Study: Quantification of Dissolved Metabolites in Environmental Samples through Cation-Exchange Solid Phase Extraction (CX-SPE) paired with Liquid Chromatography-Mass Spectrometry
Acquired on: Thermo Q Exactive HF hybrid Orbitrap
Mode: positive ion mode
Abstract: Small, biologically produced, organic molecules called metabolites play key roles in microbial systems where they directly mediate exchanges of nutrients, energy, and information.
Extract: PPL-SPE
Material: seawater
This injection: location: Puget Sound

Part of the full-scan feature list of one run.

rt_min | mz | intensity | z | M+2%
12.69 | 130.159 | 1.7e5 | - | -
12.69 | 393.119 | 8.8e4 | - | -
12.69 | 521.180 | 3.9e4 | - | -
12.69 | 374.194 | 3.1e4 | - | -
12.69 | 400.093 | 2.3e4 | - | -
12.69 | 204.979 | 2.0e4 | - | -
12.70 | 228.997 | 6.9e4 | - | -
12.70 | 378.111 | 3.3e4 | - | -
12.70 | 355.020 | 2.1e4 | - | -
12.72 | 167.023 | 1.6e5 | - | -
12.72 | 127.025 | 1.0e5 | - | -
12.72 | 184.980 | 5.7e4 | - | -
12.72 | 311.056 | 3.1e4 | - | -
12.72 | 333.038 | 2.8e4 | - | -
12.72 | 571.150 | 2.3e4 | - | -
12.72 | 195.012 | 2.1e4 | - | -
12.72 | 224.972 | 1.9e4 | - | -
12.74 | 216.994 | 1.0e5 | - | -
12.74 | 162.998 | 3.8e4 | - | -
12.74 | 294.969 | 3.2e4 | - | -
12.74 | 246.963 | 2.0e4 | - | -
12.75 | 238.976 | 5.2e4 | - | -
12.77 | 105.045 | 7.1e4 | - | -
12.77 | 172.024 | 2.4e4 | - | -
12.77 | 587.750 | 2.3e4 | - | -
12.80 | 93.045 | 3.4e4 | - | -
12.91 | 105.045 | 6.6e4 | - | -
12.91 | 78.956 | 4.2e4 | - | -
12.95 | 213.094 | 2.1e4 | - | -
12.95 | 296.918 | 1.8e4 | - | -
12.96 | 181.033 | 6.5e4 | - | -
12.96 | 212.055 | 1.8e4 | - | -
12.98 | 296.052 | 3.2e4 | - | -
12.98 | 226.904 | 1.8e4 | - | -
12.99 | 88.076 | 1.3e5 | - | -
13.01 | 130.159 | 1.5e5 | - | -
13.01 | 362.023 | 2.9e4 | - | -
13.01 | 314.017 | 2.2e4 | - | -
13.06 | 240.918 | 2.9e4 | - | -
13.08 | 292.876 | 2.9e4 | - | -
13.11 | 105.045 | 6.7e4 | - | -
13.30 | 186.912 | 2.0e4 | - | -
13.32 | 168.946 | 1.2e5 | - | -
13.32 | 105.045 | 6.7e4 | - | -
13.32 | 140.986 | 3.9e4 | - | -
13.32 | 226.936 | 2.7e4 | - | -
13.34 | 234.918 | 1.5e5 | - | -
13.34 | 120.972 | 4.0e4 | - | -
13.34 | 202.933 | 2.1e4 | - | -
13.34 | 126.970 | 2.1e4 | - | -
13.35 | 318.900 | 1.9e4 | - | -
13.37 | 133.063 | 1.8e4 | - | -
13.45 | 144.927 | 1.5e5 | - | -
13.45 | 274.910 | 7.6e4 | - | -
13.47 | 340.882 | 3.0e4 | - | -
13.47 | 250.892 | 2.7e4 | - | -
13.47 | 178.993 | 1.8e4 | - | -
13.48 | 184.920 | 1.8e4 | - | -
13.50 | 126.077 | 3.1e4 | - | -
13.53 | 92.071 | 2.6e4 | - | -
13.55 | 186.944 | 6.3e4 | - | -
13.56 | 150.091 | 2.4e4 | - | -
13.64 | 202.922 | 1.8e4 | - | -
13.68 | 105.045 | 6.4e4 | - | -
13.82 | 540.210 | 2.1e4 | - | -
13.99 | 122.006 | 5.0e4 | - | -
14.07 | 97.051 | 2.8e4 | - | -
14.07 | 106.065 | 2.0e4 | - | -
14.08 | 70.066 | 1.0e5 | - | -
14.08 | 112.062 | 8.3e4 | - | -
14.08 | 91.051 | 7.0e4 | - | -
14.08 | 96.056 | 6.4e4 | - | -
14.08 | 120.056 | 3.5e4 | - | -
14.08 | 144.081 | 2.6e4 | - | -
14.08 | 85.051 | 2.3e4 | - | -
14.08 | 70.041 | 2.3e4 | - | -
14.12 | 108.045 | 1.9e4 | - | -
14.13 | 127.073 | 5.2e4 | - | -
14.13 | 438.841 | 4.3e4 | - | -
14.13 | 418.893 | 3.2e4 | - | -
14.15 | 496.871 | 2.0e4 | - | -
14.15 | 122.060 | 1.8e4 | - | -
14.16 | 88.076 | 1.4e5 | - | -
14.18 | 115.123 | 3.3e4 | - | -
14.20 | 452.880 | 7.1e4 | - | -
14.20 | 351.937 | 5.4e4 | - | -
14.20 | 213.094 | 1.9e4 | - | -
14.21 | 346.982 | 2.0e4 | - | -
14.28 | 352.921 | 1.9e4 | - | -
14.28 | 157.134 | 1.8e4 | - | -
14.29 | 422.866 | 2.3e4 | - | -
14.31 | 375.937 | 7.7e4 | 1 | -
14.33 | 297.960 | 6.8e4 | - | -
14.33 | 378.901 | 3.9e4 | - | -
14.33 | 311.945 | 3.6e4 | - | -
14.33 | 143.048 | 2.5e4 | - | -
14.34 | 296.926 | 4.6e4 | - | -
14.34 | 370.982 | 2.5e4 | - | -
14.36 | 374.903 | 9.7e4 | - | -
14.36 | 274.944 | 3.4e4 | 3 | -
14.37 | 274.994 | 4.4e4 | - | -
14.37 | 273.960 | 3.2e4 | - | -
14.41 | 218.949 | 2.5e4 | - | -
14.41 | 145.985 | 2.5e4 | - | -
14.41 | 251.978 | 2.1e4 | - | -
14.42 | 219.983 | 4.0e4 | - | -
14.44 | 156.948 | 3.4e4 | - | -
14.46 | 105.045 | 5.9e4 | - | -
14.49 | 335.945 | 1.9e4 | - | -
14.50 | 270.885 | 3.1e4 | - | -
14.50 | 134.966 | 2.1e4 | - | -
14.54 | 204.913 | 9.5e4 | - | -
14.54 | 180.003 | 2.7e4 | - | -
14.55 | 120.024 | 1.9e5 | - | -
14.55 | 256.983 | 7.3e4 | - | -
14.55 | 280.983 | 6.3e4 | - | -
14.55 | 358.872 | 5.0e4 | - | -
14.55 | 257.967 | 4.8e4 | - | -
14.55 | 233.967 | 4.8e4 | - | -
14.55 | 454.860 | 4.1e4 | - | -
14.55 | 476.842 | 3.6e4 | - | -
14.55 | 306.852 | 3.5e4 | - | -
14.55 | 140.971 | 3.1e4 | - | -
14.55 | 222.911 | 2.2e4 | - | -
14.55 | 199.000 | 2.0e4 | - | -
14.55 | 103.956 | 2.0e4 | - | -
14.55 | 436.850 | 1.9e4 | - | -
14.57 | 449.904 | 2.9e4 | - | -
14.58 | 144.113 | 1.9e4 | - | -
14.60 | 180.894 | 3.9e4 | - | -
14.62 | 223.945 | 1.9e4 | - | -
14.65 | 284.870 | 8.4e4 | - | -
14.67 | 354.026 | 5.5e4 | - | -
14.67 | 456.840 | 4.4e4 | - | -
14.67 | 451.885 | 4.4e4 | - | -
14.67 | 478.821 | 3.9e4 | - | -
14.67 | 404.819 | 3.4e4 | - | -
14.67 | 353.917 | 3.1e4 | - | -
14.67 | 460.813 | 2.7e4 | - | -
14.67 | 458.819 | 2.3e4 | - | -
14.68 | 382.837 | 1.2e5 | - | -
14.68 | 473.975 | 3.3e4 | - | -
14.68 | 502.786 | 2.9e4 | - | -
14.68 | 312.040 | 1.8e4 | - | -
14.70 | 435.853 | 2.4e4 | - | -
14.70 | 592.819 | 2.3e4 | - | -
14.71 | 144.934 | 2.7e4 | - | -
14.71 | 228.123 | 2.3e4 | - | -
14.73 | 398.902 | 2.0e4 | - | -
14.74 | 487.921 | 3.6e4 | - | -
14.74 | 158.912 | 3.5e4 | - | -
14.74 | 472.869 | 3.3e4 | - | -
14.74 | 582.908 | 3.0e4 | - | -
14.74 | 168.069 | 2.6e4 | - | -
14.74 | 135.032 | 2.3e4 | - | -
14.74 | 222.996 | 2.2e4 | - | -
14.76 | 265.003 | 1.6e5 | - | -
14.76 | 202.997 | 1.5e5 | - | -
14.76 | 323.056 | 8.5e4 | - | -
14.76 | 183.965 | 7.3e4 | - | -
14.76 | 597.959 | 7.1e4 | - | -
14.76 | 174.996 | 6.0e4 | - | -
14.76 | 179.010 | 6.0e4 | - | -
14.76 | 276.964 | 5.7e4 | - | -
14.76 | 465.925 | 3.6e4 | - | -
14.76 | 680.875 | 3.4e4 | - | -
14.76 | 254.973 | 2.7e4 | - | -
14.76 | 153.957 | 2.6e4 | - | -
14.76 | 590.064 | 2.5e4 | - | -
14.76 | 141.983 | 2.4e4 | - | -
14.76 | 365.011 | 2.3e4 | - | -
14.76 | 259.947 | 2.2e4 | - | -
14.76 | 262.034 | 2.0e4 | - | -
14.76 | 457.839 | 2.0e4 | - | -
14.76 | 484.960 | 1.9e4 | - | -
14.76 | 470.881 | 1.9e4 | - | -
14.76 | 194.997 | 1.8e4 | - | -
14.78 | 363.015 | 1.8e5 | - | -
14.78 | 230.995 | 1.4e5 | - | -
14.78 | 478.009 | 1.4e5 | - | -
14.78 | 244.024 | 1.3e5 | 1 | 20
14.78 | 593.003 | 1.2e5 | - | -
14.78 | 367.971 | 9.5e4 | - | -
14.78 | 235.951 | 9.0e4 | - | -
14.78 | 135.024 | 8.9e4 | - | -
14.78 | 220.916 | 8.6e4 | - | -
14.78 | 369.947 | 8.3e4 | - | -
14.78 | 352.920 | 8.2e4 | - | -
14.78 | 707.997 | 7.8e4 | - | -
14.78 | 254.953 | 6.8e4 | - | -
14.78 | 221.008 | 6.1e4 | - | -
14.78 | 139.988 | 5.7e4 | - | -
14.78 | 240.906 | 5.7e4 | - | -
14.78 | 250.017 | 4.7e4 | - | -
14.78 | 370.931 | 4.1e4 | - | -
14.78 | 139.979 | 3.9e4 | - | -
14.78 | 822.990 | 3.6e4 | - | -
14.78 | 827.946 | 3.2e4 | - | -
14.78 | 156.991 | 3.1e4 | - | -
14.78 | 292.942 | 2.8e4 | - | -
14.78 | 594.999 | 2.8e4 | - | -
14.78 | 295.979 | 2.8e4 | - | -
14.78 | 272.963 | 2.5e4 | - | -
14.78 | 317.991 | 2.1e4 | - | -
14.78 | 825.468 | 1.9e4 | - | -
14.78 | 116.002 | 1.9e4 | - | -
14.78 | 302.953 | 1.9e4 | - | -
14.78 | 277.919 | 1.8e4 | - | -
14.79 | 455.843 | 1.1e5 | - | -
14.79 | 257.932 | 9.0e4 | - | -
14.79 | 482.965 | 8.3e4 | - | -
14.79 | 467.914 | 5.9e4 | - | -
14.79 | 452.883 | 5.4e4 | - | -
14.79 | 448.909 | 5.0e4 | - | -
14.79 | 120.957 | 4.8e4 | - | -
14.79 | 223.977 | 4.8e4 | - | -
14.79 | 218.974 | 4.1e4 | - | -
14.79 | 372.926 | 4.0e4 | - | -
14.79 | 193.002 | 3.8e4 | - | -
14.79 | 393.946 | 3.3e4 | - | -
14.79 | 391.958 | 3.0e4 | - | -
14.79 | 217.007 | 3.0e4 | - | -
14.79 | 430.898 | 2.2e4 | - | -
14.79 | 179.952 | 2.1e4 | - | -
14.81 | 712.952 | 5.2e4 | - | -
14.81 | 350.942 | 5.1e4 | - | -
14.81 | 198.996 | 3.2e4 | - | -
14.81 | 178.986 | 3.0e4 | - | -
14.81 | 278.953 | 2.7e4 | - | -
14.81 | 282.963 | 2.1e4 | - | -
14.81 | 95.040 | 2.1e4 | - | -
14.81 | 180.159 | 1.9e4 | - | -
14.81 | 209.013 | 1.8e4 | - | -
14.82 | 685.830 | 3.5e4 | - | -
14.82 | 260.001 | 3.2e4 | - | -
14.82 | 717.908 | 2.7e4 | - | -
14.82 | 204.995 | 2.4e4 | - | -
14.82 | 375.886 | 2.3e4 | - | -
14.84 | 207.018 | 4.3e4 | - | -
14.84 | 216.078 | 3.9e4 | - | -
14.86 | 217.076 | 1.1e5 | - | -
14.86 | 251.991 | 4.8e4 | - | -
14.86 | 270.984 | 4.4e4 | - | -
14.86 | 602.914 | 3.2e4 | - | -
14.86 | 276.974 | 2.7e4 | - | -
14.86 | 587.863 | 2.3e4 | - | -
14.87 | 292.014 | 3.4e4 | - | -
14.87 | 403.858 | 1.8e4 | - | -
14.89 | 690.786 | 2.7e4 | - | -
14.89 | 607.869 | 1.9e4 | - | -
14.90 | 290.072 | 6.7e4 | - | -
14.90 | 460.798 | 5.3e4 | - | -
14.90 | 695.741 | 2.4e4 | - | -
14.90 | 372.961 | 2.4e4 | - | -
14.90 | 492.875 | 2.2e4 | - | -
14.92 | 112.062 | 9.4e4 | - | -
14.92 | 120.056 | 3.4e4 | - | -
14.92 | 61.042 | 2.7e4 | - | -
14.92 | 477.825 | 2.6e4 | - | -
14.92 | 440.809 | 1.9e4 | - | -
14.92 | 217.107 | 1.8e4 | - | -
14.94 | 70.066 | 9.6e4 | - | -
14.94 | 136.062 | 2.3e4 | - | -
14.94 | 70.041 | 2.2e4 | - | -
14.96 | 453.864 | 4.5e4 | - | -
14.96 | 278.862 | 4.4e4 | - | -
14.96 | 482.780 | 3.9e4 | - | -
14.96 | 123.055 | 3.8e4 | - | -
14.96 | 126.077 | 2.9e4 | - | -
14.96 | 377.882 | 2.5e4 | - | -
14.96 | 398.811 | 2.1e4 | - | -
14.97 | 382.837 | 1.1e5 | - | -
14.97 | 451.885 | 5.6e4 | - | -
14.97 | 354.026 | 5.0e4 | - | -
14.97 | 296.045 | 4.5e4 | - | -
14.97 | 446.929 | 4.5e4 | - | -
14.97 | 252.137 | 4.1e4 | - | -
14.97 | 348.961 | 3.5e4 | - | -
14.97 | 340.865 | 3.1e4 | - | -
14.97 | 460.814 | 3.1e4 | - | -
14.97 | 264.884 | 3.1e4 | - | -
14.97 | 458.819 | 3.1e4 | - | -
14.97 | 504.762 | 2.8e4 | - | -
14.97 | 280.895 | 2.1e4 | - | -
14.97 | 224.100 | 2.0e4 | - | -
14.97 | 438.829 | 1.9e4 | - | -
14.97 | 428.918 | 1.8e4 | - | -
14.97 | 127.061 | 1.8e4 | - | -
14.99 | 272.970 | 1.0e5 | - | -
14.99 | 284.870 | 7.9e4 | - | -
14.99 | 502.786 | 3.9e4 | - | -
14.99 | 480.801 | 3.4e4 | - | -
14.99 | 404.819 | 3.4e4 | - | -
14.99 | 473.975 | 3.2e4 | - | -
14.99 | 433.874 | 2.3e4 | - | -
14.99 | 312.040 | 1.9e4 | - | -
14.99 | 149.060 | 1.9e4 | - | -
15.00 | 105.045 | 6.2e4 | - | -
15.00 | 456.839 | 5.0e4 | - | -
15.00 | 478.821 | 4.3e4 | - | -
15.00 | 306.852 | 3.7e4 | - | -
15.00 | 224.979 | 3.0e4 | - | -
15.00 | 377.917 | 2.0e4 | - | -
15.02 | 166.916 | 1.9e4 | - | -
15.05 | 353.917 | 3.9e4 | - | -
15.10 | 92.071 | 2.3e4 | - | -
15.14 | 204.913 | 9.0e4 | - | -
15.14 | 358.872 | 6.7e4 | - | -
15.14 | 449.904 | 3.7e4 | - | -
15.14 | 180.894 | 3.3e4 | - | -
15.14 | 270.885 | 3.1e4 | - | -
15.14 | 223.945 | 2.3e4 | - | -
15.14 | 222.911 | 2.3e4 | - | -
15.14 | 202.180 | 2.0e4 | - | -
15.15 | 436.850 | 2.1e4 | - | -
15.15 | 141.047 | 2.1e4 | - | -
15.15 | 596.789 | 2.0e4 | - | -
15.15 | 412.390 | 1.9e4 | - | -
15.15 | 187.108 | 1.9e4 | - | -
15.17 | 556.795 | 1.9e4 | - | -
15.20 | 442.274 | 1.8e4 | - | -
15.22 | 476.842 | 5.7e4 | - | -
15.22 | 454.860 | 5.4e4 | - | -
15.23 | 294.952 | 2.6e4 | - | -
15.25 | 179.035 | 9.5e4 | - | -
15.27 | 78.956 | 2.9e4 | - | -
15.28 | 193.095 | 3.2e4 | - | -
15.28 | 245.078 | 2.6e4 | - | -
15.33 | 235.080 | 2.8e4 | - | -
15.36 | 313.143 | 2.3e4 | - | -
15.38 | 405.199 | 4.7e4 | - | -
15.54 | 181.033 | 4.6e4 | - | -
15.57 | 227.139 | 1.9e4 | - | -
15.59 | 102.013 | 2.0e5 | - | -
15.59 | 61.048 | 1.2e5 | - | -
15.62 | 212.033 | 2.6e4 | - | -
15.66 | 250.051 | 4.7e4 | - | -
15.69 | 121.966 | 1.9e4 | - | -
15.80 | 101.108 | 2.3e4 | - | -
15.92 | 227.175 | 2.4e4 | - | -
15.94 | 254.064 | 1.9e4 | - | -
16.08 | 251.978 | 4.3e4 | - | -
16.10 | 104.107 | 5.0e4 | - | -
16.15 | 95.044 | 1.9e4 | - | -
16.19 | 195.983 | 1.9e4 | - | -
16.26 | 412.390 | 2.1e4 | - | -
16.36 | 74.061 | 1.3e5 | - | -
16.73 | 99.092 | 1.8e4 | - | -
16.81 | 125.038 | 1.2e5 | - | -
16.81 | 250.993 | 3.8e4 | - | -
16.88 | 274.994 | 7.9e4 | - | -
16.88 | 133.097 | 3.9e4 | - | -
16.92 | 275.978 | 3.4e4 | - | -
16.96 | 286.249 | 2.9e4 | - | -
16.97 | 256.984 | 1.1e5 | - | -
17.04 | 142.006 | 2.5e4 | - | -
17.05 | 216.096 | 2.3e4 | - | -
17.18 | 219.983 | 9.4e4 | - | -
17.18 | 250.993 | 3.1e4 | - | -
17.20 | 195.983 | 2.8e4 | - | -
17.25 | 199.997 | 3.2e4 | - | -
17.26 | 179.990 | 1.5e5 | - | -
17.26 | 335.945 | 3.0e4 | - | -
17.39 | 239.027 | 7.2e4 | - | -
17.39 | 199.014 | 1.9e4 | - | -
17.39 | 334.961 | 1.8e4 | - | -
17.41 | 223.980 | 3.2e4 | - | -
17.43 | 117.114 | 1.9e5 | - | -
17.48 | 144.043 | 1.2e5 | - | -
17.57 | 199.000 | 3.5e4 | - | -
17.57 | 250.993 | 2.9e4 | - | -
17.59 | 346.982 | 3.4e4 | - | -
17.62 | 156.003 | 2.6e4 | - | -
17.65 | 257.968 | 9.4e4 | - | -
17.65 | 173.017 | 2.3e4 | - | -
17.65 | 223.014 | 1.8e4 | - | -
17.67 | 280.984 | 1.0e5 | - | -
17.72 | 153.090 | 1.2e5 | - | -
17.73 | 233.968 | 9.3e4 | - | -
17.83 | 370.982 | 3.3e4 | - | -
17.85 | 180.003 | 1.4e5 | - | -
17.85 | 198.016 | 2.0e4 | - | -
17.85 | 458.025 | 1.9e4 | - | -
17.86 | 60.067 | 1.0e5 | - | -
17.88 | 61.068 | 3.8e4 | - | -
17.93 | 250.993 | 2.6e4 | - | -
18.01 | 96.024 | 3.5e4 | - | -
18.12 | 78.014 | 2.4e4 | - | -
18.17 | 449.338 | 2.7e4 | - | -
18.22 | 298.960 | 1.9e4 | - | -
18.24 | 142.006 | 2.5e4 | - | -
18.30 | 61.042 | 3.6e4 | - | -
18.35 | 61.061 | 4.8e4 | - | -
18.42 | 107.061 | 2.2e4 | - | -
18.45 | 298.994 | 2.1e4 | - | -
18.53 | 95.044 | 1.9e4 | - | -
18.58 | 162.053 | 4.3e4 | - | -
18.58 | 163.029 | 3.8e4 | - | -
18.63 | 273.960 | 6.6e4 | - | -
18.63 | 155.990 | 5.8e4 | - | -
